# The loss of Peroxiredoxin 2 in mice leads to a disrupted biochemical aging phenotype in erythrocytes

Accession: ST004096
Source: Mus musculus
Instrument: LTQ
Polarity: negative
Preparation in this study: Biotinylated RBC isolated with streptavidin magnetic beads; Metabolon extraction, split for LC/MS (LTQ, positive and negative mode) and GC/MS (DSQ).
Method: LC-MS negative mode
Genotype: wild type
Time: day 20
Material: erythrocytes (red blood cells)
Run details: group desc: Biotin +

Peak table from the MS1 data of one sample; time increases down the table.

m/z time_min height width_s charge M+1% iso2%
412.0 2.80 1.5e3 3 - - -
413.3 2.81 5.1e3 2 - - -
328.5 2.81 3.0e3 4 - - -
414.4 2.81 2.4e3 5 - - -
326.7 2.81 1.7e3 10 - - -
418.5 2.81 1.3e3 9 - - -
515.3 2.81 5.8e3 2 1 18 -
415.3 2.81 1.4e3 3 - - -
286.5 2.82 1.7e3 3 - - -
228.9 2.83 8.4e3 33 - - -
372.1 2.84 1.3e3 4 - - -
350.6 2.84 1.9e3 5 - - -
266.7 2.84 1.7e3 3 - - -
356.6 2.84 1.7e3 5 - - -
574.2 2.84 1.5e3 3 1 41 -
396.4 2.84 1.4e3 4 - - -
330.4 2.85 2.3e3 4 - - -
252.6 2.85 1.4e3 5 - - -
230.0 2.86 2.9e3 21 - - -
270.2 2.87 3.7e3 4 - - -
272.1 2.87 2.3e3 2 - - -
333.8 2.87 1.9e3 4 - - -
223.1 2.88 6.2e3 2 - - -
301.2 2.88 1.9e3 5 - - -
421.2 2.89 1.1e4 3 1 16 29
494.7 2.89 4.5e3 1 - - -
296.1 2.89 3.4e3 3 - - -
285.2 2.89 3.4e3 6 - - -
295.3 2.89 3.0e3 4 - - -
224.1 2.89 2.4e3 3 - - -
435.1 2.89 2.3e3 3 1 45 -
156.2 2.89 2.2e3 5 - - -
385.1 2.89 2.1e3 3 - - -
322.8 2.89 1.5e3 3 - - -
821.0 2.90 5.8e3 2 - - -
258.2 2.90 4.6e3 3 - - -
316.6 2.90 4.5e3 14 - - -
819.0 2.90 2.8e3 2 1 62 -
308.4 2.90 2.6e3 3 - - -
386.2 2.90 2.3e3 2 - - -
302.1 2.90 1.7e3 3 - - -
437.0 2.90 1.6e3 2 - - -
862.8 2.90 1.6e3 5 - - -
440.6 2.90 1.5e3 5 - - -
248.1 2.90 1.5e3 5 - - -
528.3 2.90 1.5e3 3 - - -
355.1 2.90 1.4e3 3 - - -
419.1 2.90 1.4e4 3 1 29 -
236.0 2.90 1.1e4 3 1 21 22
284.2 2.90 9.9e3 5 - - -
215.2 2.90 5.1e3 3 1 24 -
298.1 2.90 4.1e3 3 - - -
188.2 2.90 3.5e3 17 - - -
142.3 2.90 2.9e3 4 - - -
265.2 2.90 2.4e3 3 - - -
642.0 2.90 2.4e3 3 1 47 -
287.7 2.90 2.1e3 3 - - -
293.9 2.90 1.7e3 3 - - -
337.2 2.90 1.6e3 3 - - -
321.7 2.90 1.4e3 2 - - -
282.0 2.91 1.1e4 4 - - -
178.2 2.91 1.0e4 2 - - -
120.3 2.91 4.0e3 10 - - -
495.2 2.91 3.5e3 2 1 26 17
257.2 2.91 3.3e3 4 - - -
822.9 2.91 2.9e3 2 - - -
641.7 2.91 2.5e3 4 1 41 -
264.2 2.91 2.2e3 6 - - -
413.2 2.92 3.5e3 3 - - -
640.0 2.92 3.4e3 3 - - -
373.9 2.92 1.5e3 2 - - -
241.2 2.93 4.5e3 13 - - -
559.4 2.93 5.2e3 2 1 41 18
502.9 2.93 1.5e3 5 - - -
365.5 2.94 3.5e3 3 - - -
366.8 2.95 1.3e3 4 - - -
367.6 2.96 1.4e3 4 - - -
372.1 2.96 1.6e3 6 - - -
189.2 2.97 5.2e3 3 - - -
372.8 2.99 2.6e3 13 - - -
350.6 2.99 2.3e3 2 - - -
339.3 2.99 1.4e3 12 - - -
144.3 2.99 4.3e3 16 - - -
267.2 2.99 2.6e3 5 - - -
618.1 2.99 1.4e3 3 - - -
327.4 3.00 1.5e3 8 - - -
341.5 3.00 1.3e3 8 - - -
461.4 3.01 1.5e3 7 - - -
363.2 3.01 1.5e3 12 - - -
327.1 3.01 1.5e3 12 - - -
272.4 3.01 1.5e3 9 - - -
268.1 3.02 4.0e3 2 - - -
356.7 3.02 2.4e3 7 - - -
371.9 3.02 1.5e3 5 - - -
300.5 3.03 1.7e3 7 - - -
400.9 3.03 1.5e3 3 - - -
587.5 3.03 1.5e3 2 - - -
328.7 3.04 3.0e3 5 - - -
603.7 3.04 2.5e3 3 - - -
258.3 3.04 1.7e3 8 - - -
412.2 3.04 1.4e3 7 - - -
418.0 3.04 1.3e3 2 - - -
604.5 3.05 1.7e3 4 - - -
418.5 3.05 1.4e3 10 - - -
274.2 3.05 1.3e3 10 - - -
311.2 3.06 6.6e3 3 - - -
312.4 3.06 3.8e3 3 - - -
350.6 3.06 2.0e3 6 - - -
296.3 3.06 1.3e3 9 - - -
250.8 3.07 4.5e3 11 - - -
440.3 3.07 2.1e3 5 - - -
500.7 3.07 1.3e3 1 - - -
228.1 3.08 9.5e3 2 - - -
202.3 3.08 4.9e3 4 - - -
287.6 3.08 4.8e3 2 - - -
462.3 3.08 4.7e3 4 - - -
156.3 3.08 2.1e3 7 - - -
321.8 3.08 1.6e3 2 - - -
228.9 3.09 1.0e4 11 - - -
385.2 3.09 3.5e3 2 1 32 -
334.6 3.09 2.7e3 9 - - -
313.2 3.09 1.9e3 11 - - -
413.8 3.09 1.3e3 5 - - -
388.8 3.09 1.3e3 2 - - -
516.1 3.10 1.7e3 2 - - -
331.4 3.12 1.5e3 2 - - -
562.0 3.12 1.5e3 1 - - -
325.8 3.12 6.0e3 4 - - -
431.2 3.12 1.6e3 5 - - -
417.6 3.12 1.3e3 4 - - -
303.6 3.13 1.1e4 3 - - -
289.8 3.13 7.6e3 2 - - -
507.0 3.13 6.4e3 2 1 30 -
327.9 3.13 6.2e3 3 - - -
304.9 3.13 4.6e3 2 - - -
775.9 3.13 2.6e3 3 1 40 -
509.0 3.13 1.2e4 2 1 22 -
305.7 3.13 1.1e4 2 - - -
287.8 3.13 1.1e4 2 - - -
303.1 3.13 7.8e3 2 - - -
280.0 3.13 6.5e3 2 - - -
305.1 3.13 6.4e3 3 - - -
511.0 3.13 5.6e3 2 1 24 -
289.0 3.13 5.4e3 2 - - -
316.7 3.13 3.8e3 7 - - -
278.0 3.13 3.6e3 3 - - -
290.8 3.13 2.9e3 2 - - -
771.7 3.13 1.6e3 3 1 46 -
260.3 3.13 1.4e3 3 - - -
341.9 3.13 1.3e3 3 - - -
647.4 3.14 4.9e3 2 - - -
773.7 3.14 2.5e3 3 - - -
339.7 3.14 1.9e3 4 1 36 -
775.0 3.14 1.7e3 3 - - -
302.1 3.14 1.5e3 6 - - -
385.2 3.15 4.2e3 2 1 31 -
192.2 3.15 2.9e3 3 - - -
775.7 3.15 1.8e3 5 1 56 -
332.7 3.15 1.6e3 3 - - -
592.7 3.15 1.4e3 3 - - -
594.1 3.15 1.4e3 3 - - -
411.6 3.16 2.5e3 2 - - -
327.0 3.16 2.3e3 7 - - -
325.1 3.18 1.6e3 2 - - -
493.8 3.18 1.4e3 6 - - -
462.2 3.19 1.1e4 2 1 29 -
401.3 3.19 2.1e3 6 - - -
252.2 3.19 1.4e3 3 - - -
439.1 3.19 1.4e3 3 - - -
461.6 3.20 2.0e3 2 - - -
373.7 3.20 1.5e3 7 1 40 -
474.4 3.20 1.3e3 4 - - -
301.0 3.20 2.3e3 6 - - -
310.6 3.20 1.8e3 7 - - -
250.3 3.21 2.4e3 5 - - -
353.5 3.21 1.4e3 4 - - -
403.2 3.22 1.8e3 2 - - -
251.7 3.22 1.5e3 5 - - -
398.2 3.22 1.3e3 5 - - -
312.7 3.23 3.2e3 4 - - -
385.1 3.23 3.0e3 3 - - -
691.5 3.23 2.9e3 2 - - -
286.6 3.23 2.7e3 6 - - -
265.3 3.23 2.1e3 2 - - -
417.1 3.23 1.5e3 7 - - -
481.6 3.24 1.4e3 4 - - -
504.2 3.24 1.4e3 2 - - -
196.1 3.25 3.2e3 6 - - -
390.9 3.25 1.6e3 4 - - -
518.1 3.25 1.6e3 7 - - -
302.7 3.25 1.5e3 2 - - -
315.5 3.25 1.3e3 4 - - -
197.0 3.26 8.1e3 4 - - -
339.6 3.26 1.9e3 3 - - -
291.0 3.26 1.6e3 5 - - -
469.9 3.26 1.4e3 4 - - -
332.6 3.26 1.3e3 6 - - -
400.6 3.26 1.7e3 10 - - -
338.7 3.26 1.4e3 10 - - -
202.3 3.27 4.8e3 4 - - -
327.1 3.27 1.7e3 8 - - -
240.1 3.28 3.3e3 2 - - -
525.1 3.28 1.5e3 2 - - -
372.9 3.29 4.0e3 8 1 31 -
526.2 3.29 1.9e3 3 - - -
540.3 3.29 1.5e3 4 - - -
371.8 3.29 1.4e3 4 - - -
160.3 3.30 2.8e3 4 - - -
418.3 3.30 2.8e3 5 - - -
459.6 3.30 1.6e3 2 - - -
434.4 3.30 1.4e3 3 - - -
355.3 3.30 1.4e3 2 - - -
344.8 3.30 1.4e3 4 - - -
350.6 3.31 2.2e3 10 - - -
206.2 3.31 1.6e3 16 - - -
735.6 3.32 3.2e3 2 - - -
360.9 3.32 2.2e3 6 - - -
501.6 3.32 1.4e3 3 - - -
474.5 3.32 1.3e3 10 1 29 -
341.2 3.33 1.6e3 4 - - -
309.2 3.33 1.5e3 15 - - -
250.2 3.33 2.8e3 9 - - -
418.7 3.33 1.8e3 4 - - -
329.8 3.33 1.7e3 5 - - -
303.9 3.33 1.4e3 3 - - -
226.2 3.34 2.4e3 4 - - -
363.4 3.34 1.9e3 5 - - -
208.1 3.35 7.8e3 2 - - -
417.7 3.35 2.2e3 4 - - -
252.0 3.36 1.2e4 3 - - -
330.7 3.36 3.5e3 7 - - -
328.1 3.36 2.5e3 6 - - -
266.5 3.36 2.1e3 5 - - -
353.1 3.36 1.6e3 5 - - -
466.5 3.36 1.4e3 3 - - -
142.2 3.36 4.4e3 2 - - -
429.9 3.36 2.7e3 4 - - -
519.2 3.37 1.7e3 2 - - -
539.9 3.37 1.6e3 3 - - -
500.8 3.37 1.5e3 4 - - -
300.6 3.37 1.4e3 5 - - -
664.2 3.37 1.4e3 4 - - -
430.4 3.38 1.8e3 5 - - -
273.1 3.38 1.6e3 20 - - -
330.1 3.39 2.0e3 4 - - -
403.6 3.39 1.8e3 4 - - -
518.3 3.39 1.4e3 7 - - -
280.5 3.39 1.6e3 11 - - -
442.8 3.39 1.6e3 10 - - -
779.4 3.39 1.6e3 1 - - -
342.9 3.39 1.3e3 6 - - -
282.4 3.40 3.1e3 19 - - -
312.5 3.40 3.1e3 16 - - -
418.4 3.40 2.4e3 3 - - -
460.3 3.40 2.3e3 2 - - -
468.7 3.40 1.4e3 5 - - -
313.2 3.41 5.1e3 3 - - -
454.6 3.42 1.4e3 4 - - -
386.9 3.42 1.3e3 18 - - -
432.2 3.42 8.5e3 2 1 17 26
454.0 3.42 1.3e3 5 - - -
262.4 3.43 1.4e3 4 - - -
412.5 3.43 1.3e3 11 - - -
526.0 3.43 1.3e3 4 - - -
350.7 3.44 2.4e3 20 1 29 -
362.7 3.44 1.8e3 4 - - -
400.9 3.45 2.2e3 10 - - -
587.7 3.45 1.7e3 4 - - -
372.6 3.45 2.7e3 19 - - -
315.1 3.45 1.8e3 15 - - -
418.7 3.45 1.6e3 5 - - -
240.2 3.46 3.5e3 5 - - -
156.4 3.46 3.4e3 13 - - -
154.2 3.46 3.3e3 3 - - -
456.3 3.46 2.6e3 2 - - -
300.6 3.46 2.2e3 4 - - -
288.6 3.46 1.7e3 2 - - -
424.6 3.46 1.4e3 14 - - -
258.4 3.47 1.8e3 5 - - -
510.0 3.47 1.4e3 7 - - -
326.7 3.48 2.3e3 3 - - -
303.1 3.48 1.7e3 5 - - -
416.9 3.48 1.5e3 7 - - -
480.4 3.48 1.4e3 5 - - -
733.1 3.48 1.4e3 4 - - -
433.7 3.48 1.4e3 3 - - -
502.3 3.48 1.7e3 6 - - -
332.7 3.48 1.5e3 2 - - -
690.3 3.48 1.4e3 3 - - -
442.4 3.49 2.1e3 5 - - -
264.2 3.49 2.1e3 5 - - -
192.1 3.49 1.9e3 10 - - -
374.5 3.49 1.7e3 7 - - -
464.4 3.49 1.6e3 2 - - -
424.0 3.49 1.4e3 3 - - -
398.9 3.49 1.3e3 6 - - -
228.3 3.50 4.8e3 15 - - -
884.3 3.50 1.6e3 2 1 34 -
484.3 3.50 1.4e3 10 - - -
216.3 3.50 1.4e3 10 - - -
294.2 3.50 1.4e3 5 - - -
328.8 3.52 3.9e3 17 - - -
386.4 3.52 1.5e3 6 - - -
313.1 3.52 3.7e3 4 - - -
329.4 3.53 2.2e3 12 - - -
441.3 3.54 2.7e3 3 - - -
401.1 3.54 2.6e3 2 - - -
434.4 3.54 2.0e3 3 - - -
651.2 3.54 1.6e3 4 - - -
583.6 3.54 1.4e3 2 1 27 -
202.3 3.55 4.1e3 4 - - -
756.4 3.55 1.7e3 1 - - -
331.4 3.55 1.7e3 3 - - -
367.4 3.55 1.6e3 12 - - -
303.5 3.55 1.4e3 1 - - -
316.5 3.55 3.3e3 24 - - -
312.5 3.55 3.3e3 10 - - -
250.2 3.55 1.7e3 11 - - -
440.5 3.56 2.8e3 12 - - -
327.2 3.56 1.6e3 4 - - -
366.4 3.56 1.6e3 5 - - -
698.3 3.56 1.5e3 3 - - -
477.1 3.56 1.4e3 3 - - -
365.3 3.57 2.5e3 4 - - -
258.8 3.57 1.8e3 8 - - -
375.3 3.57 1.5e3 3 - - -
396.6 3.57 1.5e3 2 - - -
308.7 3.57 1.5e3 7 - - -
329.9 3.58 2.5e3 5 - - -
353.3 3.58 1.6e3 2 - - -
405.8 3.58 1.4e3 3 - - -
559.4 3.58 1.4e3 3 - - -
373.6 3.58 1.4e3 16 - - -
218.1 3.58 2.1e3 26 - - -
268.2 3.58 1.9e3 16 - - -
518.1 3.58 1.8e3 7 - - -
352.8 3.58 1.5e3 5 - - -
457.6 3.58 1.3e3 11 - - -
469.2 3.60 5.5e3 2 1 42 21
514.9 3.60 1.6e3 3 - - -
339.4 3.60 1.5e3 20 - - -
534.3 3.60 1.4e3 3 - - -
310.7 3.61 1.6e3 2 - - -
618.5 3.61 1.3e3 2 - - -
461.9 3.61 1.3e3 9 - - -
242.0 3.61 4.8e3 2 - - -
274.7 3.61 1.5e3 3 - - -
344.9 3.61 1.4e3 10 - - -
446.8 3.61 1.4e3 4 - - -
303.3 3.62 2.8e3 5 - - -
524.4 3.62 1.6e3 2 - - -
221.1 3.63 4.2e3 2 - - -
266.4 3.63 2.6e3 16 - - -
513.2 3.63 2.2e3 3 - - -
658.7 3.63 1.6e3 2 - - -
655.8 3.63 1.6e3 5 - - -
500.2 3.63 1.5e3 2 - - -
224.1 3.64 3.2e3 3 - - -
320.6 3.64 2.5e3 25 - - -
478.8 3.64 1.5e3 6 - - -
392.7 3.64 1.5e3 4 - - -
413.9 3.64 1.4e3 3 - - -
516.4 3.64 1.3e3 7 - - -
443.0 3.64 1.3e3 4 - - -
144.3 3.64 1.0e4 3 - - -
260.1 3.64 2.1e3 2 - - -
434.4 3.64 2.0e3 8 - - -
374.8 3.64 1.8e3 4 - - -
367.3 3.64 1.6e3 10 - - -
326.4 3.65 2.6e3 9 - - -
272.4 3.65 2.3e3 9 - - -
237.1 3.65 2.2e3 3 - - -
313.1 3.65 1.8e3 2 - - -
524.0 3.65 1.7e3 2 - - -
315.1 3.65 1.5e3 6 - - -
325.2 3.66 5.7e3 2 - - -
474.5 3.66 1.6e3 5 - - -
315.7 3.66 1.6e3 8 - - -
505.6 3.66 1.6e3 5 - - -
433.7 3.67 1.5e3 6 - - -
368.2 3.67 1.3e3 4 - - -
252.5 3.67 1.8e3 4 - - -
370.6 3.67 1.7e3 14 - - -
586.0 3.67 1.6e3 4 - - -
634.4 3.67 1.5e3 4 - - -
396.1 3.67 1.3e3 5 - - -
416.6 3.68 1.9e3 5 - - -
367.6 3.68 1.6e3 6 - - -
462.6 3.69 1.7e3 15 - - -
388.2 3.69 1.3e3 1 - - -
502.1 3.70 1.7e3 10 1 43 -
468.5 3.70 1.6e3 4 - - -
538.6 3.70 1.3e3 2 - - -
286.4 3.70 2.5e3 3 - - -
308.5 3.70 1.8e3 5 - - -
343.1 3.70 1.4e3 10 - - -
426.7 3.70 1.3e3 4 - - -
456.1 3.71 1.7e3 6 - - -
519.4 3.71 1.4e3 6 - - -
206.2 3.72 2.7e3 5 - - -
